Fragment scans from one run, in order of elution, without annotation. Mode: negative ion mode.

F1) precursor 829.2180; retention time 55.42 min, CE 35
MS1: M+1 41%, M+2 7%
442.8411 [5], 487.3846 [5], 549.5242 [7], 617.1041 [5], 635.3842 [11], 643.7936 [6], 653.5741 [7], 735.1396 [5], 766.3866 [14], 767.5810 [9], 769.5698 [7], 783.0687 [9], 784.7569 [36], 785.3867 [100], 795.4321 [5], 809.7292 [5], 810.9896 [15], 819.5894 [5]

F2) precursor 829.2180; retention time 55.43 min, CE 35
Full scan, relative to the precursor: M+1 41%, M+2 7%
265.0020 [6], 269.0629 [13], 510.8656 [10], 604.3444 [7], 650.4814 [9], 653.6418 [30], 667.4124 [19], 740.8638 [16], 741.7714 [13], 766.8173 [20], 767.8369 [8], 768.4523 [21], 769.6480 [21], 783.7486 [12], 785.2066 [82], 786.3095 [100], 811.4517 [21], 812.3152 [10]

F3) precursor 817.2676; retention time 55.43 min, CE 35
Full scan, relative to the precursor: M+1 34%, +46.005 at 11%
291.2511 [4], 491.3314 [12], 509.2173 [41], 543.3034 [11], 745.1290 [4], 773.0722 [13], 798.2616 [13], 799.2856 [100]

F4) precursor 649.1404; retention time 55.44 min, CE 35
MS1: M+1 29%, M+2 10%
487.2786 [100], 488.3566 [41], 529.3339 [5], 590.3063 [6], 604.0261 [4], 605.2828 [5], 606.3932 [21], 641.0037 [5]

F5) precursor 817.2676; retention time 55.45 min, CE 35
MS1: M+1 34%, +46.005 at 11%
311.1073 [4], 379.2693 [6], 471.2543 [7], 477.2050 [7], 489.2956 [6], 491.2865 [13], 508.2040 [8], 509.2817 [33], 525.2602 [10], 542.3209 [16], 543.2052 [100], 725.3003 [4], 747.3873 [5], 783.3498 [6], 800.4708 [19], 801.2971 [56]

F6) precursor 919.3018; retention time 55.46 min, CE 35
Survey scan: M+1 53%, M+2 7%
484.9472 [30], 501.1500 [41], 534.3007 [26], 562.4111 [100], 563.1019 [33], 588.0884 [43], 710.2192 [37], 723.0722 [29], 744.5695 [27], 796.3331 [34], 814.5847 [27], 822.4380 [86], 824.4822 [30], 833.5142 [27], 846.3307 [28], 884.4880 [37], 902.3538 [68], 905.4210 [39]

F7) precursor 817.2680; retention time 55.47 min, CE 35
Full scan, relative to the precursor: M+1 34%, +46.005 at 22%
421.2501 [4], 491.1931 [11], 508.3270 [9], 509.2358 [21], 543.0787 [11], 773.3831 [7], 781.2744 [5], 799.2234 [100]

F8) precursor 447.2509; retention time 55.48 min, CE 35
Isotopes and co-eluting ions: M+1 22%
279.2875 [100]

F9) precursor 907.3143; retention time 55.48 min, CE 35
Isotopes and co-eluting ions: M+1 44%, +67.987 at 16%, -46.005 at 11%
309.2322 [9], 355.2605 [10], 479.1520 [9], 501.2528 [6], 581.4326 [7], 599.2019 [25], 613.3961 [10], 630.1846 [16], 631.2604 [100], 632.2667 [4], 777.2604 [45], 862.5716 [4], 863.5249 [4], 888.8657 [13], 889.5346 [32]

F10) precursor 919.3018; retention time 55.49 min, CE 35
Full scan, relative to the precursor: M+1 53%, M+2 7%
324.1125 [25], 479.3748 [24], 509.3838 [18], 535.0268 [74], 564.9760 [30], 579.1623 [27], 596.7698 [20], 733.0440 [15], 759.3788 [36], 782.7914 [24], 798.8311 [29], 799.4606 [32], 831.1705 [26], 853.4131 [24], 876.3956 [86], 877.5853 [69], 903.3477 [100], 906.3080 [61]

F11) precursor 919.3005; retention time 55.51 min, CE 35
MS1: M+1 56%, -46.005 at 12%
440.1249 [37], 486.9429 [26], 537.2776 [25], 551.7839 [32], 662.3873 [29], 723.6442 [33], 789.8178 [27], 796.7927 [100], 798.3682 [40], 830.6522 [37], 832.2167 [26], 834.4186 [39], 844.3689 [73], 857.3146 [50], 884.0013 [73], 885.8868 [49], 888.3387 [25], 902.0143 [87]

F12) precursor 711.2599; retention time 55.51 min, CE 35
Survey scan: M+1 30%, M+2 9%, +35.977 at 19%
257.1842 [11], 275.1590 [9], 291.0350 [4], 308.0954 [7], 309.1035 [100], 549.1851 [4], 648.3124 [5], 667.4386 [7], 693.4262 [8]

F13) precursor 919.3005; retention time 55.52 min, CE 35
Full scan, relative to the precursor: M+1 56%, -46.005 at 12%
367.1670 [32], 372.2478 [33], 447.2690 [30], 504.8267 [48], 563.2974 [50], 653.3803 [46], 714.2798 [33], 729.2156 [24], 791.5045 [40], 799.3910 [34], 833.5349 [27], 841.2045 [50], 874.9780 [81], 876.8215 [47], 885.3306 [65], 903.6259 [100], 905.2563 [66], 912.2098 [34]

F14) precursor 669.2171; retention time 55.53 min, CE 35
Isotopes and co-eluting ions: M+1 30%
311.1850 [100], 343.1519 [5], 357.1970 [16], 507.4048 [4]

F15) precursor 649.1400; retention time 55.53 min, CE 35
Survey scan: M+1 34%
487.2737 [100], 488.3561 [37], 589.5029 [5], 605.1380 [4], 606.3900 [14], 631.7413 [4]

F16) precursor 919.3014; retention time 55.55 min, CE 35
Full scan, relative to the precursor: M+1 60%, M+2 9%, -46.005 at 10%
339.3959 [25], 452.1432 [30], 722.2179 [62], 723.5743 [21], 739.3737 [41], 742.0811 [27], 743.2070 [33], 795.5417 [24], 856.4952 [26], 861.1108 [44], 871.3592 [29], 872.6060 [23], 874.4081 [30], 878.4474 [26], 883.0546 [25], 889.3389 [100], 900.1204 [85], 901.4006 [87]

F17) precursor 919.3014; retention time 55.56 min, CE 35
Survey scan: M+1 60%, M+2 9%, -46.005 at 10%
327.2971 [21], 452.1790 [19], 498.1328 [25], 545.0699 [36], 554.7558 [19], 561.1447 [24], 596.2643 [34], 663.4810 [19], 721.1396 [30], 744.5566 [24], 791.2910 [37], 858.0449 [29], 861.4461 [18], 871.3047 [21], 876.1265 [19], 889.6863 [29], 901.2820 [56], 902.3068 [100]

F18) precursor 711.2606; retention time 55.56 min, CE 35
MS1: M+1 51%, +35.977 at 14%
257.0952 [10], 275.0805 [8], 291.1731 [8], 308.1134 [9], 309.1302 [100], 391.1966 [7], 435.0566 [5], 549.3062 [12], 581.4195 [4], 647.0958 [7], 648.3526 [5], 667.3279 [5], 693.3716 [10]

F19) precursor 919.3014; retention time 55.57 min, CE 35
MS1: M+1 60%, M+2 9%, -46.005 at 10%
335.3222 [17], 401.6759 [20], 553.3557 [31], 567.4441 [24], 606.5388 [12], 627.2669 [11], 662.5817 [26], 697.4873 [12], 715.2823 [16], 719.3624 [46], 746.6650 [14], 799.2038 [59], 859.2620 [38], 873.3068 [15], 877.0449 [100], 885.1321 [12], 886.1064 [14], 903.2617 [12]

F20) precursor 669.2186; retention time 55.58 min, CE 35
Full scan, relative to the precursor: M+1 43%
296.1785 [4], 311.1170 [100], 343.2262 [8], 357.1915 [15]

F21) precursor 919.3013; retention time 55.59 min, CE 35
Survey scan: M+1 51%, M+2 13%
290.9746 [19], 417.3812 [29], 459.4134 [30], 507.6663 [18], 531.1849 [18], 538.3544 [21], 568.2315 [27], 722.5884 [22], 742.2943 [32], 789.2261 [25], 797.2819 [32], 857.4320 [30], 873.1762 [27], 874.4717 [39], 875.2917 [36], 889.4676 [32], 899.8604 [48], 901.3513 [100]

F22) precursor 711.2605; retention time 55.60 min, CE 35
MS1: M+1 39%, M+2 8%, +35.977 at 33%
257.0862 [11], 275.1755 [6], 291.1515 [6], 308.1574 [10], 309.1305 [100], 435.2707 [6], 549.2746 [14], 647.1152 [8], 648.3312 [7], 667.4588 [4], 693.3941 [12]

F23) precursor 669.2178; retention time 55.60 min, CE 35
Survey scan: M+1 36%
311.1824 [100], 343.2904 [9], 357.3458 [12]

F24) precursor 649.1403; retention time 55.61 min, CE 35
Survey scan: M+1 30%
255.9988 [10], 274.1479 [16], 375.2504 [7], 469.4595 [6], 481.3691 [5], 487.3845 [100], 488.3913 [37], 545.4655 [8], 589.5019 [8], 603.6854 [4], 606.2486 [32], 632.3152 [6], 641.5062 [8]

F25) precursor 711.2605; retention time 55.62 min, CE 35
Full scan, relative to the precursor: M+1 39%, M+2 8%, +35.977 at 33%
275.1677 [7], 309.1448 [100], 310.1057 [20], 391.2462 [5], 648.4288 [6], 693.3439 [5], 694.4599 [5]

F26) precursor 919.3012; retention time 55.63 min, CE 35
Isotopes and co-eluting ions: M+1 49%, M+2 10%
395.2881 [21], 565.1619 [15], 677.4352 [23], 695.3572 [17], 721.7607 [14], 742.4523 [21], 743.2569 [26], 774.4441 [19], 821.2062 [25], 823.4532 [22], 874.4312 [28], 875.6122 [17], 882.3536 [39], 883.3074 [32], 887.3055 [27], 889.3312 [27], 900.7733 [68], 901.5076 [100]

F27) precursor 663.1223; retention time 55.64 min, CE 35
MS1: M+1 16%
577.1694 [39], 619.2198 [100]

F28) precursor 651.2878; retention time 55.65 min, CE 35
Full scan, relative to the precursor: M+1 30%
212.9519 [6], 257.1064 [20], 275.1367 [100], 309.1382 [5], 375.2682 [36], 475.4836 [9], 521.0040 [4], 607.2927 [7], 629.2475 [5], 633.2498 [4]

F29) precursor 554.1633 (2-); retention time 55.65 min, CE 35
307.1200 [6], 360.1950 [7], 408.4062 [4], 416.1207 [17], 425.0209 [100], 508.3660 [5], 532.4049 [9], 536.3691 [6], 540.3795 [5], 541.1658 [7], 544.9379 [8], 799.1071 [11], 800.3666 [4], 801.3463 [7], 832.7573 [6], 833.6104 [7]

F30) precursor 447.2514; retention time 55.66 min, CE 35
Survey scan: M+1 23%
279.3016 [100]

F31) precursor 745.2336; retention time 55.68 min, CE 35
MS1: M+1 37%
269.0970 [44], 475.3594 [9], 545.2645 [100], 563.2643 [20], 701.1009 [4]

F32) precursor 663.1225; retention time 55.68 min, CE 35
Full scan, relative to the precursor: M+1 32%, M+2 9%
577.2562 [30], 619.2151 [100]

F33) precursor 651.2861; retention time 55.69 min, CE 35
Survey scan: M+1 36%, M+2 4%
213.2421 [4], 257.0840 [20], 275.0993 [100], 375.3120 [43], 475.4133 [6], 521.3765 [8], 605.0571 [7], 607.3720 [9], 633.4697 [5]

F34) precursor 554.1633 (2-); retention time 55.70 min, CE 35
307.1505 [7], 309.2796 [9], 416.2147 [6], 424.9197 [100], 489.3771 [6], 509.1492 [6], 523.3160 [6], 532.3926 [9], 540.2643 [5], 541.2683 [10], 799.2015 [4], 833.4327 [6]

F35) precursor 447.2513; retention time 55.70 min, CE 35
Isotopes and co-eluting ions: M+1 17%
279.3371 [100]

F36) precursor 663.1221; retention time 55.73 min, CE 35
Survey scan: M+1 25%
577.2515 [32], 619.1945 [100]

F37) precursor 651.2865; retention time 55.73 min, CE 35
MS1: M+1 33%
257.1370 [23], 274.1090 [4], 275.1669 [100], 375.2831 [28], 521.3962 [4], 607.0704 [6], 633.3542 [6]

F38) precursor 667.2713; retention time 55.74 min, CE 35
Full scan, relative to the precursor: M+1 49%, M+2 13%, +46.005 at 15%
391.2764 [100], 649.2776 [6]

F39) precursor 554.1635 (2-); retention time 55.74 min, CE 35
275.1048 [6], 309.2081 [15], 408.2987 [5], 416.4341 [6], 424.9767 [100], 523.4389 [5], 532.3664 [9], 540.1208 [5], 541.2202 [12], 799.5510 [5], 801.5436 [5], 833.4548 [6]

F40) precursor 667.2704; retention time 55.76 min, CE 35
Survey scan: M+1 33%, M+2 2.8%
391.2637 [100], 649.2859 [5]

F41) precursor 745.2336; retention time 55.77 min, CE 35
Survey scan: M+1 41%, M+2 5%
269.1370 [38], 475.2568 [7], 545.2402 [100], 563.3210 [20], 701.4683 [6], 727.4028 [5]

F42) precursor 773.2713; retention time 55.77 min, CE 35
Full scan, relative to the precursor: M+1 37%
309.1773 [38], 431.3125 [6], 567.2741 [6], 597.3196 [4], 655.3254 [5], 681.2145 [11], 697.2952 [6], 705.3582 [11], 711.3588 [11], 723.2657 [35], 737.4518 [6], 741.2314 [100], 755.0893 [12]

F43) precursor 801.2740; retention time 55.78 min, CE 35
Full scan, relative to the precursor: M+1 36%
291.1705 [7], 379.2894 [6], 413.1387 [7], 457.2193 [9], 475.3867 [6], 491.2662 [12], 509.2756 [23], 543.1745 [11], 670.4377 [7], 671.3055 [28], 739.2830 [7], 749.3878 [6], 756.7050 [7], 757.3881 [10], 765.3176 [6], 767.3414 [7], 782.6199 [36], 783.4474 [100]

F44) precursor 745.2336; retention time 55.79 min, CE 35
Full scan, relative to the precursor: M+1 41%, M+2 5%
269.0765 [33], 270.1240 [23], 309.1558 [10], 475.2529 [9], 476.3864 [9], 545.2249 [51], 546.3246 [100], 550.9785 [5], 563.4279 [8], 564.4023 [20], 701.6298 [8], 702.3310 [7], 728.0508 [13]

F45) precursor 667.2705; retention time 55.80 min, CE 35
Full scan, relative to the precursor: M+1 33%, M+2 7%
391.2695 [100], 649.3011 [4]

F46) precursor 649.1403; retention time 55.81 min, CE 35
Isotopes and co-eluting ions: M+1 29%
257.0226 [5], 275.1152 [4], 287.1442 [4], 391.1930 [4], 480.2874 [5], 481.4120 [4], 487.3536 [14], 587.2941 [6], 602.9775 [21], 605.2609 [100], 618.0544 [8], 619.4697 [5], 630.8477 [7]

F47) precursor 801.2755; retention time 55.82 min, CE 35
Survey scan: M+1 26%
257.1085 [5], 291.0351 [5], 379.2826 [6], 413.3397 [5], 457.4153 [13], 475.3452 [10], 491.2558 [12], 508.2585 [6], 509.2629 [21], 543.1621 [5], 652.8605 [4], 671.3168 [28], 739.3322 [8], 749.2598 [8], 757.1800 [13], 767.3677 [9], 782.3283 [31], 783.2696 [100]

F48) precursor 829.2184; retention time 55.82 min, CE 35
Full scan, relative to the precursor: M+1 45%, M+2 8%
733.2744 [4], 766.3297 [4], 785.1822 [77], 786.2886 [100]

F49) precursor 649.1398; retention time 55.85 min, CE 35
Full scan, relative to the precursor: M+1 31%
469.3168 [5], 485.1339 [4], 487.2950 [6], 587.9589 [6], 589.0569 [5], 603.3477 [5], 605.2256 [100], 612.9501 [8], 631.1929 [5]

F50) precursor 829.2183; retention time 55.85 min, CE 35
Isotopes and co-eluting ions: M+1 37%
550.4526 [5], 585.2249 [5], 653.3100 [5], 785.2582 [100], 786.2840 [96], 807.5837 [5]

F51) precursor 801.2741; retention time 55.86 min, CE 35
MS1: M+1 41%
257.1747 [6], 291.0349 [9], 327.1718 [9], 345.1293 [6], 379.2157 [7], 412.9965 [6], 457.3162 [8], 475.2862 [6], 491.1890 [13], 508.1897 [7], 509.2422 [27], 543.1190 [9], 671.3004 [29], 739.3123 [6], 757.4488 [8], 767.3952 [8], 782.4057 [36], 783.3314 [100]

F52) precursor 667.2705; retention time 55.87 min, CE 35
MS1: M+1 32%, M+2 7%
391.2625 [86], 392.2759 [100], 650.2372 [6]

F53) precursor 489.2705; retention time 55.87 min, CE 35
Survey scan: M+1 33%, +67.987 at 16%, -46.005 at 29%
174.9527 [5], 357.2592 [6], 378.7440 [8], 381.0842 [65], 385.3228 [8], 393.1111 [50], 403.2494 [12], 409.4976 [11], 421.1149 [15], 427.3029 [15], 443.2719 [100], 445.1856 [54], 445.9478 [8], 452.9300 [6], 454.1647 [5], 457.1541 [15], 470.4109 [23], 471.1311 [6]

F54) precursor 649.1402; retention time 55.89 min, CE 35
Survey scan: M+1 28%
417.1884 [5], 487.3252 [7], 588.4612 [6], 589.4547 [4], 604.7175 [11], 605.3330 [100], 631.2829 [5], 639.8613 [9]

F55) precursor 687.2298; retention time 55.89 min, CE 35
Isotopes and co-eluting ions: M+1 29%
257.0930 [51], 275.1043 [78], 291.2439 [15], 307.1205 [16], 309.0601 [9], 411.1891 [32], 487.3477 [8], 521.3072 [40], 524.6002 [20], 557.2527 [95], 565.4207 [12], 599.4143 [12], 642.6522 [14], 643.3754 [20], 657.1913 [9], 666.3757 [14], 668.6398 [39], 669.4091 [100]

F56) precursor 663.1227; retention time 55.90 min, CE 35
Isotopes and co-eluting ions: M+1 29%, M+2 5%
577.2426 [17], 578.3234 [27], 619.2789 [44], 620.2202 [100], 646.1989 [5]

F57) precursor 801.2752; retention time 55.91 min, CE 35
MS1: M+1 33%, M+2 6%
257.0584 [8], 379.2740 [12], 380.1755 [9], 413.2142 [8], 457.1829 [12], 491.3466 [12], 492.2135 [8], 509.2786 [34], 510.2834 [10], 543.2012 [9], 671.3517 [31], 672.4042 [18], 739.4924 [8], 749.5182 [8], 758.2935 [8], 767.6890 [9], 783.2858 [100], 784.2763 [93]

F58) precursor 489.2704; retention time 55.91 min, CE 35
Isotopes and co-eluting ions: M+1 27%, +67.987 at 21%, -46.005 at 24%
158.9908 [11], 163.1691 [11], 238.9521 [9], 256.9756 [18], 288.8416 [9], 303.0226 [10], 315.0891 [14], 381.0387 [57], 393.1187 [15], 425.2411 [14], 429.1488 [13], 443.0507 [100], 443.6898 [45], 445.2899 [78], 454.5344 [15], 461.1854 [10], 462.4141 [23], 471.2417 [39]

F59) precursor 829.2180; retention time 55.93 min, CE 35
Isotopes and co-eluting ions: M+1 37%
785.3356 [100]

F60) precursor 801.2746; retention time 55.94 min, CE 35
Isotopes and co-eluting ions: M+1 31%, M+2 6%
291.0959 [6], 327.1140 [10], 379.1124 [17], 457.1788 [9], 491.3400 [11], 492.2668 [6], 509.2065 [25], 510.2310 [8], 543.2587 [15], 601.2182 [6], 671.2989 [30], 672.3265 [15], 749.3986 [9], 757.3423 [8], 758.4755 [7], 767.3969 [12], 783.3056 [100], 784.3544 [47]

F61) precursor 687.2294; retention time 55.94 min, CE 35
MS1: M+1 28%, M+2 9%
213.0420 [6], 257.1301 [47], 265.1813 [8], 274.2148 [8], 275.1635 [85], 289.2706 [6], 291.1819 [8], 309.1411 [6], 411.2641 [25], 521.2913 [31], 524.0289 [12], 524.6725 [7], 557.2613 [100], 565.1893 [26], 599.0869 [14], 643.2858 [13], 667.0330 [7], 669.1768 [98]

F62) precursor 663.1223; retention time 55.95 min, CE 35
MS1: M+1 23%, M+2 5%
577.2842 [20], 578.3064 [31], 619.2067 [57], 620.2841 [100]

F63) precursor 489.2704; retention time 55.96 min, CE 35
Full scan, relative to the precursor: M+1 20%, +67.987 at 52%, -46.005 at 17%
147.1157 [7], 230.9648 [9], 257.0820 [11], 285.0560 [14], 292.8823 [11], 342.3123 [8], 375.1260 [7], 381.0650 [53], 393.2653 [13], 403.0526 [6], 407.0216 [11], 421.3854 [13], 443.1820 [100], 445.2870 [56], 467.7790 [15], 469.1697 [7], 470.8803 [16], 472.0394 [27]

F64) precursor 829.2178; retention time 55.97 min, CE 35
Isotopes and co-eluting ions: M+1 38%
785.2468 [100]

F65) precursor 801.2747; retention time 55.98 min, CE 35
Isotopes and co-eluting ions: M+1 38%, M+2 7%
257.0808 [7], 291.2009 [6], 327.2438 [6], 379.2809 [13], 457.2355 [7], 491.2683 [11], 509.2155 [23], 543.3059 [9], 601.1782 [6], 671.3090 [29], 672.3611 [10], 739.4048 [6], 749.3926 [6], 757.4142 [6], 765.3394 [6], 767.3149 [8], 783.2693 [100], 784.3152 [38]

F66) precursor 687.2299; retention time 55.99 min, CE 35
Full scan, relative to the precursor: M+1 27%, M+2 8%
257.0451 [49], 275.1816 [71], 307.0318 [11], 309.1707 [6], 411.2051 [31], 487.3576 [10], 506.5006 [8], 521.3041 [39], 523.3395 [10], 524.4498 [20], 557.3060 [49], 565.4089 [13], 591.6434 [6], 599.3182 [22], 625.3676 [6], 643.0820 [16], 668.2429 [5], 669.3476 [100]

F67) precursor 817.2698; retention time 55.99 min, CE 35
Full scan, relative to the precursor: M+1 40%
257.0787 [6], 327.1242 [5], 379.1273 [15], 421.3869 [6], 447.3375 [6], 457.2575 [5], 475.2518 [5], 490.1655 [4], 491.3563 [21], 508.2014 [18], 509.2104 [53], 541.2957 [5], 543.2424 [8], 755.4000 [5], 798.4655 [20], 799.3144 [100]

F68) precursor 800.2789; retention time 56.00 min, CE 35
256.9768 [6], 378.0931 [11], 456.2217 [7], 474.1954 [7], 490.1708 [12], 508.2021 [28], 509.3489 [7], 524.3182 [8], 542.1773 [12], 670.3742 [23], 671.4185 [7], 738.2224 [9], 748.3382 [8], 755.3464 [8], 756.3788 [6], 763.7076 [10], 781.5048 [47], 782.3638 [100]

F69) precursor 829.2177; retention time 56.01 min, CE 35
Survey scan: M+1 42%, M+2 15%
785.3036 [100]

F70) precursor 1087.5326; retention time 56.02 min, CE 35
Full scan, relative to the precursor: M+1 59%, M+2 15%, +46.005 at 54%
523.5402 [5], 549.5151 [6], 731.7047 [6], 745.5553 [6], 925.5454 [100]

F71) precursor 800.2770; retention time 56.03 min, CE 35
378.1847 [7], 456.4224 [10], 474.2125 [5], 490.2048 [14], 508.3058 [22], 542.1823 [9], 582.1339 [6], 670.3163 [24], 671.1867 [6], 725.3852 [6], 738.2824 [11], 748.3469 [7], 755.3865 [8], 756.4828 [8], 764.4526 [6], 766.3333 [7], 781.5578 [45], 782.3391 [100]

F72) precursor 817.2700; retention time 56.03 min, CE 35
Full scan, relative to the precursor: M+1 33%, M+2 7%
379.3128 [7], 475.1600 [7], 490.5162 [5], 491.2551 [22], 508.3893 [12], 509.2054 [43], 542.4933 [4], 543.1523 [6], 669.3276 [4], 687.3091 [8], 765.3663 [5], 771.2125 [5], 773.3876 [10], 781.3229 [9], 798.4521 [29], 799.2915 [100]

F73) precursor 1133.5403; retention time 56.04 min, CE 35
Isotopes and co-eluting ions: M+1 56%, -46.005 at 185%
371.2413 [5], 795.6105 [22], 799.4635 [19], 809.4799 [7], 875.3486 [46], 938.0587 [13], 953.3031 [15], 969.3429 [7], 971.4392 [22], 976.4397 [9], 978.6221 [11], 1003.6510 [100], 1043.3890 [34], 1089.7800 [31], 1097.4902 [13], 1102.0374 [20], 1119.1655 [18]

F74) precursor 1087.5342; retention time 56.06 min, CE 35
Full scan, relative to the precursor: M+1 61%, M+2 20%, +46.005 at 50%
455.4925 [5], 523.5524 [4], 549.5577 [6], 731.5565 [6], 745.4641 [6], 925.5460 [100]

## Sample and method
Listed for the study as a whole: Petroselinum crispum, blank sample
Instrument: LTQ-FT (Thermo Fisher Scientific)
Sample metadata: tissue: root; cultivar: Paramount; organism: Petroselinum crispum; treatment: cultivation shelf grown, 15N labeled
Dataset: LC-MS analysis of parsley
